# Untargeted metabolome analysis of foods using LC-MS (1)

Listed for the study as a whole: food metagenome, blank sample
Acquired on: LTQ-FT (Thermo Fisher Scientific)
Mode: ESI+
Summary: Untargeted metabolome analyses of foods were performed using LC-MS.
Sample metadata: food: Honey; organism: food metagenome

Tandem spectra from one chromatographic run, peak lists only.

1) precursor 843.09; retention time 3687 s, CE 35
|M/Z|Height|
|:-:|:-:|
|450.293|52|
|527.973|82|
|785.555|100|

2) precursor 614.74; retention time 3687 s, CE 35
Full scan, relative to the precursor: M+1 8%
|M/Z|Height|
|:-:|:-:|
|202.029|18|
|275.085|20|
|300.196|21|
|325.165|18|
|407.303|20|
|410.983|26|
|414.263|21|
|430.928|19|
|443.234|29|
|444.130|34|
|451.445|14|
|477.262|15|
|501.512|33|
|507.989|24|
|541.093|27|
|568.287|27|
|571.239|100|
|590.134|18|
|593.048|43|
|595.912|43|
|596.794|29|
|597.567|20|

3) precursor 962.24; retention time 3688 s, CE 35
|M/Z|Height|
|:-:|:-:|
|587.803|76|
|738.585|100|
|779.568|43|
|808.371|37|
|862.943|31|
|919.050|13|

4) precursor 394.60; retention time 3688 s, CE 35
|M/Z|Height|
|:-:|:-:|
|144.867|4|
|150.144|4|
|167.060|23|
|212.946|5|
|253.275|34|
|262.967|3|
|283.144|8|
|291.335|7|
|323.395|4|
|335.251|38|
|340.876|4|
|348.363|5|
|351.099|7|
|358.804|8|
|360.767|3|
|362.889|8|
|364.216|5|
|367.224|10|
|376.136|50|
|377.243|100|
|385.183|5|
|385.977|6|

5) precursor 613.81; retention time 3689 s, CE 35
|M/Z|Height|
|:-:|:-:|
|225.136|16|
|281.312|20|
|283.698|22|
|307.138|14|
|325.404|9|
|327.346|36|
|433.097|32|
|449.225|7|
|468.518|36|
|486.727|27|
|497.652|17|
|523.395|47|
|535.762|29|
|551.205|10|
|552.910|20|
|567.505|36|
|577.411|11|
|595.389|100|
|596.315|22|

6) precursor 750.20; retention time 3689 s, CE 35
|M/Z|Height|
|:-:|:-:|
|281.141|11|
|366.213|17|
|373.223|69|
|377.317|18|
|387.298|15|
|400.322|18|
|425.252|25|
|429.114|92|
|472.325|65|
|538.522|26|
|585.295|42|
|588.635|38|
|624.659|39|
|709.069|80|
|714.103|100|
|714.935|19|
|728.173|78|
|730.743|38|
|731.460|14|
|732.323|69|
|740.656|74|

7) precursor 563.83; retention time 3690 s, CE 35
|M/Z|Height|
|:-:|:-:|
|233.921|9|
|256.166|15|
|347.160|33|
|355.272|24|
|383.405|72|
|385.761|100|
|405.475|37|
|457.043|13|
|501.560|19|
|508.958|12|
|511.081|14|
|515.767|32|
|529.604|29|
|540.734|22|
|545.473|67|
|546.258|27|

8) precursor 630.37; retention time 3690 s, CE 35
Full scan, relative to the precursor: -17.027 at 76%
|M/Z|Height|
|:-:|:-:|
|301.234|100|
|367.319|40|
|369.209|31|
|387.252|30|
|409.502|80|
|411.249|54|
|431.275|55|
|433.233|29|
|466.328|38|
|493.872|40|
|503.227|35|
|549.862|39|
|568.286|70|
|584.133|37|
|586.546|30|
|592.217|31|
|595.173|30|
|603.369|45|
|610.757|51|
|611.904|46|
|612.597|29|
|620.390|29|

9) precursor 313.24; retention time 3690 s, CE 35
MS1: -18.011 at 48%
|M/Z|Height|
|:-:|:-:|
|96.882|3|
|125.062|3|
|138.958|4|
|139.820|5|
|198.153|6|
|211.180|4|
|221.032|6|
|225.203|3|
|231.284|6|
|235.192|4|
|239.210|7|
|240.077|2|
|249.219|6|
|253.150|8|
|256.310|3|
|259.015|4|
|267.207|31|
|271.021|5|
|271.912|8|
|277.108|14|
|295.226|100|
|304.073|11|

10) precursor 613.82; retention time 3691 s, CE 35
|M/Z|Height|
|:-:|:-:|
|329.159|13|
|349.416|24|
|381.099|46|
|386.191|7|
|447.535|33|
|468.401|32|
|479.178|13|
|516.063|24|
|523.419|25|
|536.023|32|
|557.283|10|
|568.223|21|
|575.403|26|
|581.574|17|
|585.849|37|
|595.160|100|
|596.312|53|

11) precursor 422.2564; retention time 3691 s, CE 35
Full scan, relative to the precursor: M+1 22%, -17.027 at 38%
|M/Z|Height|
|:-:|:-:|
|160.924|7|
|228.957|7|
|245.044|11|
|261.206|24|
|286.192|19|
|297.325|13|
|319.223|12|
|326.357|20|
|330.712|32|
|334.970|14|
|337.330|8|
|349.222|8|
|362.340|9|
|363.263|6|
|369.264|7|
|372.963|6|
|387.045|15|
|391.250|12|
|393.306|18|
|404.413|100|
|405.144|12|
|406.292|7|

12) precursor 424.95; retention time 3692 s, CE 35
|M/Z|Height|
|:-:|:-:|
|129.131|7|
|231.072|10|
|253.268|12|
|260.162|9|
|265.111|7|
|277.230|20|
|280.032|10|
|285.262|9|
|317.067|7|
|331.224|23|
|334.357|24|
|335.096|8|
|337.392|8|
|364.272|8|
|366.311|7|
|379.297|9|
|380.264|10|
|381.652|10|
|387.759|7|
|406.152|94|
|407.131|100|
|407.734|7|

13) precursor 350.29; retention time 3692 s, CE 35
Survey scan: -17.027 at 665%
|M/Z|Height|
|:-:|:-:|
|169.100|18|
|171.921|9|
|199.156|8|
|200.140|7|
|212.996|6|
|227.091|8|
|241.286|19|
|251.238|29|
|263.008|10|
|268.301|23|
|269.231|7|
|279.137|13|
|286.014|9|
|286.965|8|
|290.342|8|
|304.101|8|
|305.060|7|
|314.970|24|
|322.387|9|
|332.257|81|
|333.278|100|
|341.375|34|

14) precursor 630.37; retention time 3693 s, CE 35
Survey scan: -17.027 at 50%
|M/Z|Height|
|:-:|:-:|
|191.076|67|
|257.943|37|
|301.139|94|
|338.145|25|
|342.051|55|
|387.857|32|
|431.201|36|
|433.211|90|
|453.085|57|
|468.313|30|
|469.745|48|
|483.221|70|
|527.288|91|
|572.011|25|
|592.716|52|
|611.730|46|
|612.657|100|
|615.458|23|

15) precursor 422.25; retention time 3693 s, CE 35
|M/Z|Height|
|:-:|:-:|
|150.929|9|
|193.075|50|
|239.075|18|
|267.329|31|
|269.060|23|
|273.150|10|
|299.328|17|
|308.854|25|
|315.271|19|
|315.926|10|
|327.212|10|
|332.017|25|
|333.001|20|
|340.859|14|
|351.231|29|
|376.141|19|
|386.199|26|
|387.168|35|
|391.322|14|
|403.980|100|
|404.728|36|
|405.331|22|

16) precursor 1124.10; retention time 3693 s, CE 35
|M/Z|Height|
|:-:|:-:|
|319.773|36|
|838.768|54|
|990.991|100|

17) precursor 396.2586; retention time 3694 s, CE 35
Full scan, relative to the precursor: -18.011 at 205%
|M/Z|Height|
|:-:|:-:|
|222.788|3|
|240.262|5|
|268.745|4|
|275.991|3|
|322.152|4|
|326.294|6|
|335.233|7|
|351.191|5|
|351.830|11|
|360.431|4|
|368.181|2|
|378.302|100|
|379.324|29|

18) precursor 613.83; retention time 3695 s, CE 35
|M/Z|Height|
|:-:|:-:|
|219.136|9|
|255.105|9|
|341.312|9|
|352.417|9|
|358.354|11|
|442.009|10|
|452.471|10|
|467.367|13|
|468.378|37|
|481.395|13|
|488.177|12|
|499.516|11|
|519.239|10|
|523.990|16|
|526.965|12|
|569.505|15|
|579.244|11|
|581.488|15|
|585.359|11|
|589.936|42|
|595.511|100|
|596.473|14|

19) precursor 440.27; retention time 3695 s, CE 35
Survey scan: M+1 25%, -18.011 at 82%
|M/Z|Height|
|:-:|:-:|
|165.072|17|
|213.172|9|
|241.271|11|
|273.256|17|
|277.251|12|
|284.357|11|
|293.331|9|
|295.028|12|
|322.660|13|
|342.072|11|
|365.878|18|
|377.262|11|
|379.409|8|
|386.234|9|
|391.297|12|
|394.002|19|
|394.702|8|
|396.404|18|
|404.816|26|
|420.838|10|
|422.163|100|
|423.209|33|

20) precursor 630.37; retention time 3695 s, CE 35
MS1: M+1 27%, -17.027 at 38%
|M/Z|Height|
|:-:|:-:|
|232.200|18|
|301.272|48|
|336.315|14|
|403.764|13|
|415.426|15|
|433.067|38|
|451.117|21|
|463.274|12|
|468.319|45|
|469.456|16|
|493.327|23|
|501.406|16|
|522.295|31|
|556.968|25|
|570.571|27|
|574.352|15|
|583.812|11|
|584.767|53|
|594.455|16|
|595.371|37|
|612.195|100|
|612.922|13|

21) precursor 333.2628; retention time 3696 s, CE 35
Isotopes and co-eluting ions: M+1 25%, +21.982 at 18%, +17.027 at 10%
|M/Z|Height|
|:-:|:-:|
|115.965|2|
|124.842|2|
|177.025|1|
|183.122|1|
|193.014|1|
|215.141|1|
|216.992|2|
|223.977|2|
|226.240|2|
|226.895|1|
|253.724|2|
|268.164|3|
|274.072|2|
|280.186|5|
|284.896|3|
|298.194|100|
|299.207|2|
|303.237|2|
|316.139|41|
|317.099|6|
|325.367|8|
|325.979|2|

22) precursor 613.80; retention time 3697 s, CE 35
|M/Z|Height|
|:-:|:-:|
|267.979|15|
|353.361|7|
|382.749|40|
|410.710|16|
|434.332|100|
|478.208|5|
|503.329|24|
|505.085|28|
|515.391|12|
|546.073|26|
|547.236|43|
|548.909|13|
|553.587|36|
|567.312|30|
|595.216|90|

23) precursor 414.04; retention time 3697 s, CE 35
|M/Z|Height|
|:-:|:-:|
|200.238|8|
|210.180|5|
|212.975|7|
|245.993|6|
|248.951|9|
|265.267|12|
|269.282|9|
|294.166|11|
|297.169|11|
|301.171|8|
|324.155|100|
|327.284|5|
|330.213|10|
|346.750|8|
|353.185|8|
|355.406|6|
|381.135|6|
|385.432|6|
|395.398|71|
|396.264|16|
|399.058|6|
|406.013|8|

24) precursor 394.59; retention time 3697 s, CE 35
|M/Z|Height|
|:-:|:-:|
|167.101|12|
|183.158|2|
|242.945|2|
|253.319|10|
|254.075|4|
|304.137|3|
|319.310|3|
|325.344|3|
|331.292|3|
|335.305|24|
|341.355|3|
|347.051|3|
|348.205|4|
|349.424|13|
|351.247|4|
|358.329|7|
|359.314|8|
|363.727|4|
|367.173|6|
|376.296|76|
|377.239|100|
|390.135|4|

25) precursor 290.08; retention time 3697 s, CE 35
|M/Z|Height|
|:-:|:-:|
|84.932|1|
|191.107|4|
|200.061|100|
|219.067|1|
|220.281|4|
|244.146|2|
|244.861|2|
|258.874|1|
|281.055|12|

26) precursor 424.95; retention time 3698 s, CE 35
|M/Z|Height|
|:-:|:-:|
|206.027|4|
|240.003|5|
|251.019|6|
|264.082|5|
|276.961|5|
|278.174|46|
|282.224|6|
|329.341|6|
|335.250|11|
|353.276|7|
|354.286|6|
|360.049|6|
|369.357|6|
|378.219|10|
|379.297|9|
|380.120|10|
|389.144|17|
|393.202|12|
|395.465|5|
|403.302|5|
|406.152|71|
|407.259|100|

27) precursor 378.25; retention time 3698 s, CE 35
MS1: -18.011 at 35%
|M/Z|Height|
|:-:|:-:|
|146.951|6|
|150.982|4|
|167.107|4|
|198.197|6|
|200.914|7|
|221.040|7|
|241.188|7|
|273.069|6|
|274.149|6|
|287.882|15|
|297.244|4|
|300.805|6|
|311.340|5|
|318.239|4|
|332.789|12|
|343.043|31|
|350.246|4|
|360.217|100|
|361.169|56|
|363.051|8|
|364.253|17|
|369.294|5|

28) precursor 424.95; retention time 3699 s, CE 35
|M/Z|Height|
|:-:|:-:|
|260.050|10|
|268.869|10|
|277.333|13|
|278.080|33|
|279.124|7|
|305.369|9|
|309.221|8|
|311.239|14|
|317.050|6|
|323.230|6|
|331.285|9|
|359.027|7|
|365.352|12|
|378.256|10|
|379.370|7|
|381.282|11|
|389.460|8|
|406.362|100|
|407.225|91|
|408.497|7|
|411.774|8|
|415.471|16|

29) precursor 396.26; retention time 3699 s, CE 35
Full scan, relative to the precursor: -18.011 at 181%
|M/Z|Height|
|:-:|:-:|
|133.006|7|
|159.053|6|
|165.186|3|
|167.100|2|
|193.036|4|
|215.157|4|
|216.277|2|
|253.317|3|
|255.314|4|
|293.252|7|
|297.232|4|
|322.332|8|
|335.398|16|
|336.271|16|
|350.073|4|
|359.730|8|
|360.396|12|
|365.658|2|
|378.230|100|
|379.300|16|
|386.939|2|
|387.764|7|

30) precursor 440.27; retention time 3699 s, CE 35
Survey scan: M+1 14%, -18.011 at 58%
|M/Z|Height|
|:-:|:-:|
|152.925|10|
|163.131|7|
|173.130|10|
|184.902|8|
|305.309|8|
|326.804|9|
|329.352|7|
|349.905|16|
|351.091|11|
|352.059|6|
|353.334|8|
|364.261|6|
|381.311|8|
|385.449|10|
|390.802|22|
|395.702|18|
|402.491|6|
|404.323|25|
|405.112|6|
|422.306|100|
|423.297|25|
|426.261|13|

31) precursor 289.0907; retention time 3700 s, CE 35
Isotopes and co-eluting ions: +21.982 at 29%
|M/Z|Height|
|:-:|:-:|
|123.072|6|
|142.074|8|
|143.045|7|
|162.881|3|
|169.041|3|
|174.864|6|
|180.886|4|
|196.966|3|
|200.048|18|
|207.217|4|
|216.971|3|
|222.855|7|
|225.028|5|
|233.253|15|
|235.065|10|
|241.161|3|
|243.233|3|
|247.216|21|
|253.266|27|
|261.174|9|
|271.036|100|
|280.054|51|

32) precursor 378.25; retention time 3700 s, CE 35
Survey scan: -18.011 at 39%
|M/Z|Height|
|:-:|:-:|
|145.027|16|
|146.990|20|
|150.936|23|
|161.201|34|
|173.075|13|
|185.127|32|
|189.089|18|
|271.256|31|
|288.252|13|
|291.342|19|
|297.344|34|
|307.325|17|
|324.028|12|
|338.799|23|
|342.153|14|
|343.202|35|
|348.367|17|
|358.348|15|
|360.135|100|
|361.094|76|
|363.296|72|
|364.159|22|

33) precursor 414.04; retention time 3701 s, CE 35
|M/Z|Height|
|:-:|:-:|
|171.013|4|
|172.153|11|
|212.896|5|
|221.086|6|
|263.167|7|
|296.316|9|
|299.075|10|
|301.226|24|
|313.185|8|
|314.280|13|
|319.285|4|
|319.952|4|
|324.044|100|
|325.337|8|
|352.196|16|
|352.970|6|
|369.132|6|
|378.444|27|
|386.265|4|
|395.284|97|
|396.281|64|
|397.269|15|

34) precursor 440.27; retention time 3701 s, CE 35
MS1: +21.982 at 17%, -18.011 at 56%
|M/Z|Height|
|:-:|:-:|
|129.129|5|
|135.105|5|
|181.171|8|
|224.162|7|
|259.038|9|
|265.196|12|
|295.006|10|
|310.139|8|
|333.252|14|
|344.126|14|
|350.281|20|
|351.360|13|
|353.342|12|
|366.145|14|
|371.812|28|
|387.136|7|
|394.042|7|
|396.404|25|
|405.061|35|
|414.129|11|
|422.297|100|
|423.411|16|

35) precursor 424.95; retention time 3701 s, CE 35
|M/Z|Height|
|:-:|:-:|
|128.916|9|
|179.099|7|
|196.951|7|
|239.135|10|
|261.252|6|
|265.157|7|
|268.901|6|
|277.303|10|
|278.097|51|
|312.347|8|
|316.070|7|
|334.240|17|
|337.165|6|
|363.309|9|
|365.297|7|
|368.443|9|
|378.762|14|
|381.018|9|
|383.290|7|
|388.430|10|
|396.181|9|
|407.329|100|

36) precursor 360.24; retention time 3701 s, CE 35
|M/Z|Height|
|:-:|:-:|
|137.016|8|
|155.166|7|
|169.113|15|
|225.259|12|
|235.267|5|
|247.283|6|
|267.219|6|
|284.283|5|
|288.728|13|
|293.272|17|
|295.952|9|
|297.192|8|
|299.082|13|
|307.305|16|
|310.820|23|
|324.011|12|
|324.999|86|
|329.353|11|
|332.234|23|
|342.119|100|
|343.040|28|
|351.657|6|

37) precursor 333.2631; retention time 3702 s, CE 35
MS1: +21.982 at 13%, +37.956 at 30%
|M/Z|Height|
|:-:|:-:|
|171.106|2|
|222.802|2|
|238.963|2|
|253.200|3|
|259.832|2|
|279.269|4|
|282.962|1|
|287.322|3|
|297.157|100|
|303.144|2|
|315.070|54|
|318.104|2|
|324.213|2|

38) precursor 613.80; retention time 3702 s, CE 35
|M/Z|Height|
|:-:|:-:|
|274.125|13|
|371.435|38|
|377.775|18|
|388.266|17|
|396.192|15|
|413.240|14|
|433.137|27|
|434.848|22|
|442.333|21|
|452.498|13|
|459.222|21|
|507.223|34|
|525.712|21|
|535.398|16|
|549.582|14|
|568.447|16|
|578.773|13|
|581.277|20|
|590.548|13|
|595.012|43|
|595.623|100|
|596.581|14|

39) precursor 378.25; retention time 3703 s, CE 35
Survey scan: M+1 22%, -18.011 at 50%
|M/Z|Height|
|:-:|:-:|
|144.917|35|
|163.192|22|
|193.104|14|
|195.169|6|
|203.179|11|
|225.240|10|
|271.059|14|
|272.305|12|
|277.120|6|
|287.842|17|
|289.079|14|
|298.170|10|
|314.861|6|
|318.387|8|
|321.335|11|
|329.149|35|
|332.947|10|
|343.147|37|
|347.825|5|
|360.182|100|
|361.077|24|
|363.188|18|

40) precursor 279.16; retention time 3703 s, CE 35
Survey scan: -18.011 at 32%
|M/Z|Height|
|:-:|:-:|
|127.976|15|
|149.171|3|
|166.805|13|
|181.065|13|
|184.957|9|
|193.061|13|
|204.890|67|
|217.123|8|
|223.094|19|
|237.082|11|
|239.239|9|
|261.053|100|
|265.308|6|

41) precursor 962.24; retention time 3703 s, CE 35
|M/Z|Height|
|:-:|:-:|
|336.391|17|
|527.324|21|
|607.204|13|
|626.548|60|
|738.840|11|
|763.541|61|
|816.972|46|
|901.798|15|
|907.312|100|
|930.177|10|

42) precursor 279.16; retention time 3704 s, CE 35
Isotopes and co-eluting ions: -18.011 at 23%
|M/Z|Height|
|:-:|:-:|
|141.090|3|
|153.197|3|
|155.131|3|
|160.989|4|
|166.831|3|
|195.154|4|
|204.821|59|
|207.099|5|
|209.187|4|
|213.059|4|
|215.108|5|
|219.143|3|
|225.278|8|
|233.078|11|
|235.187|4|
|237.197|5|
|238.108|4|
|243.056|12|
|247.169|3|
|251.046|7|
|253.048|3|
|261.125|100|

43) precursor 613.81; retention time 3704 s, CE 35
|M/Z|Height|
|:-:|:-:|
|222.156|12|
|326.080|11|
|340.338|12|
|345.206|14|
|352.359|16|
|356.268|12|
|407.745|15|
|420.489|12|
|430.212|22|
|431.065|20|
|438.135|23|
|452.398|28|
|468.348|10|
|476.327|15|
|488.264|10|
|561.576|17|
|569.536|10|
|572.351|33|
|584.263|24|
|585.356|28|
|595.384|100|
|596.681|17|

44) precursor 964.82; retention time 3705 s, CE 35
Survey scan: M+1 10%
|M/Z|Height|
|:-:|:-:|
|371.281|19|
|585.345|18|
|879.633|100|
|928.175|13|
|946.512|18|

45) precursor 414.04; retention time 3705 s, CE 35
|M/Z|Height|
|:-:|:-:|
|223.155|3|
|231.073|9|
|242.113|7|
|254.974|7|
|256.043|8|
|257.146|5|
|271.009|4|
|281.302|2|
|283.130|12|
|284.136|6|
|294.305|4|
|311.262|3|
|319.304|8|
|324.061|100|
|327.295|7|
|340.124|2|
|341.050|5|
|351.275|4|
|354.292|2|
|373.050|8|
|395.281|36|
|396.355|16|

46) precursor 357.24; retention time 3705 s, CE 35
|M/Z|Height|
|:-:|:-:|
|133.083|1|
|183.011|1|
|189.081|1|
|209.264|2|
|213.047|1|
|255.139|2|
|263.211|2|
|269.203|1|
|272.207|1|
|279.092|3|
|285.173|1|
|290.212|2|
|291.191|1|
|297.342|3|
|307.114|1|
|309.262|1|
|311.063|2|
|316.125|2|
|321.312|7|
|333.787|1|
|339.280|100|
|340.285|2|

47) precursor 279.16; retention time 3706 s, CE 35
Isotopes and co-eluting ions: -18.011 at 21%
|M/Z|Height|
|:-:|:-:|
|135.090|3|
|148.907|14|
|152.820|6|
|159.037|3|
|163.137|13|
|166.932|12|
|181.044|4|
|185.024|4|
|187.155|7|
|195.026|4|
|197.017|4|
|215.096|5|
|219.246|15|
|221.179|12|
|223.083|17|
|233.202|13|
|243.225|14|
|247.232|10|
|253.023|3|
|261.071|100|
|262.153|4|
|262.854|8|

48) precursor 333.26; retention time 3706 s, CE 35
|M/Z|Height|
|:-:|:-:|
|140.897|1|
|179.037|2|
|209.001|2|
|211.170|2|
|215.145|1|
|217.268|1|
|221.228|2|
|232.985|2|
|237.023|3|
|242.811|2|
|266.948|2|
|269.338|3|
|279.204|5|
|287.246|7|
|289.034|2|
|297.255|100|
|305.139|3|
|312.659|1|
|314.971|81|
|316.016|6|
|318.218|2|
|324.309|3|

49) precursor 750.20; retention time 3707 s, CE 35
|M/Z|Height|
|:-:|:-:|
|294.043|49|
|413.343|100|
|541.297|71|
|635.024|68|
|717.644|29|

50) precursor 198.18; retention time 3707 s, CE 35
|M/Z|Height|
|:-:|:-:|
|68.984|20|
|78.895|11|
|81.029|49|
|83.004|76|
|92.993|41|
|96.927|30|
|99.127|10|
|99.968|26|
|106.968|23|
|109.145|9|
|110.888|27|
|121.052|55|
|122.025|6|
|128.100|10|
|136.982|7|
|138.065|36|
|154.000|8|
|156.846|64|
|163.010|24|
|177.125|17|
|180.103|100|
|181.055|14|

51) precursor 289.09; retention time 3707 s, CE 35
|M/Z|Height|
|:-:|:-:|
|126.920|31|
|144.892|22|
|169.059|7|
|171.198|13|
|186.830|7|
|192.951|13|
|199.088|16|
|200.145|18|
|206.896|7|
|211.155|10|
|213.180|12|
|222.918|11|
|229.134|6|
|231.102|6|
|241.163|9|
|243.140|31|
|247.885|9|
|252.894|23|
|260.983|5|
|271.026|100|
|271.802|7|
|280.262|12|

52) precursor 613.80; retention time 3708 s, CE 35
|M/Z|Height|
|:-:|:-:|
|241.263|23|
|346.996|15|
|351.226|23|
|356.119|75|
|383.335|15|
|384.319|33|
|409.249|5|
|433.033|20|
|434.428|51|
|455.147|9|
|515.614|12|
|516.808|17|
|523.291|100|
|558.097|27|
|558.700|40|
|559.326|19|
|560.843|23|
|569.527|19|
|595.506|55|
|596.652|36|

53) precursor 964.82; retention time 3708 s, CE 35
|M/Z|Height|
|:-:|:-:|
|390.944|100|
|579.454|35|
|636.871|31|
|782.055|42|
|831.772|22|
|866.385|17|
|896.919|100|
|917.921|48|
|935.215|30|
|942.833|9|

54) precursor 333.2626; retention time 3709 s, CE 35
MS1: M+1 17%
|M/Z|Height|
|:-:|:-:|
|156.817|2|
|189.020|2|
|193.089|1|
|205.048|2|
|236.987|9|
|244.978|1|
|254.852|1|
|277.227|1|
|279.295|8|
|287.312|11|
|289.270|2|
|297.179|100|
|301.233|1|
|305.310|4|
|315.213|75|

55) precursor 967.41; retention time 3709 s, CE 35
|M/Z|Height|
|:-:|:-:|
|265.453|100|
|949.077|73|

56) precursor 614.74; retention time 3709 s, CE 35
|M/Z|Height|
|:-:|:-:|
|274.905|14|
|295.056|36|
|383.219|12|
|397.317|24|
|427.305|21|
|438.505|14|
|443.259|44|
|452.240|20|
|453.127|11|
|458.934|20|
|468.489|32|
|517.449|14|
|521.207|17|
|523.281|12|
|554.158|23|
|555.586|21|
|556.449|13|
|557.216|15|
|568.463|15|
|569.633|15|
|596.580|100|
|597.419|15|

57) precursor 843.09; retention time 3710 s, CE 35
|M/Z|Height|
|:-:|:-:|
|497.528|67|
|501.429|100|
|764.428|42|
|771.620|25|
|825.599|69|

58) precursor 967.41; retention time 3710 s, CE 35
|M/Z|Height|
|:-:|:-:|
|588.939|13|
|605.054|11|
|631.351|18|
|661.901|15|
|709.396|11|
|789.418|19|
|795.845|47|
|852.505|37|
|866.909|18|
|876.881|73|
|909.637|77|
|912.898|15|
|935.281|7|
|946.417|100|

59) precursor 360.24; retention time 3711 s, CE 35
|M/Z|Height|
|:-:|:-:|
|144.937|13|
|151.153|5|
|162.984|8|
|173.165|5|
|179.915|8|
|193.050|6|
|209.059|6|
|231.192|8|
|237.054|14|
|251.096|5|
|251.907|6|
|259.163|5|
|287.893|5|
|289.262|19|
|307.282|24|
|310.924|6|
|315.044|5|
|324.381|49|
|325.116|69|
|332.409|12|
|342.017|100|
|343.011|63|

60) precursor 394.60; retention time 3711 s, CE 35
|M/Z|Height|
|:-:|:-:|
|123.920|2|
|125.137|2|
|195.064|4|
|226.970|5|
|233.902|4|
|235.239|2|
|253.227|3|
|263.143|4|
|274.123|4|
|297.324|2|
|304.104|6|
|309.293|3|
|331.081|3|
|331.684|2|
|335.095|11|
|347.288|3|
|349.297|7|
|351.053|4|
|363.449|9|
|376.213|44|
|377.334|100|
|386.311|3|

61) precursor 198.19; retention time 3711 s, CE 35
|M/Z|Height|
|:-:|:-:|
|68.988|53|
|80.935|22|
|82.946|56|
|84.981|8|
|86.030|10|
|93.039|41|
|94.978|33|
|96.925|80|
|106.979|27|
|111.037|17|
|113.974|18|
|120.978|49|
|124.046|11|
|125.089|17|
|125.887|8|
|128.113|17|
|157.085|12|
|162.904|22|
|167.983|24|
|170.014|16|
|177.190|11|
|180.190|100|

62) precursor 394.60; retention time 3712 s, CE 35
|M/Z|Height|
|:-:|:-:|
|167.089|3|
|195.100|4|
|252.005|3|
|263.167|5|
|285.181|6|
|291.851|5|
|304.248|8|
|307.214|5|
|334.329|4|
|335.224|5|
|339.041|3|
|341.311|13|
|345.713|6|
|347.311|4|
|353.318|4|
|359.384|4|
|365.981|3|
|371.858|3|
|374.380|6|
|376.267|52|
|377.249|100|
|378.332|9|

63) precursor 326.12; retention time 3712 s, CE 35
|M/Z|Height|
|:-:|:-:|
|163.993|2|
|188.070|2|
|212.248|2|
|215.092|2|
|232.881|5|
|236.117|7|
|254.903|2|
|259.067|3|
|259.968|3|
|266.280|3|
|268.147|31|
|269.255|100|
|270.305|20|
|272.074|14|
|273.165|3|
|280.238|7|
|282.108|3|
|290.016|30|
|295.282|9|
|307.300|7|
|308.219|26|
|308.872|7|
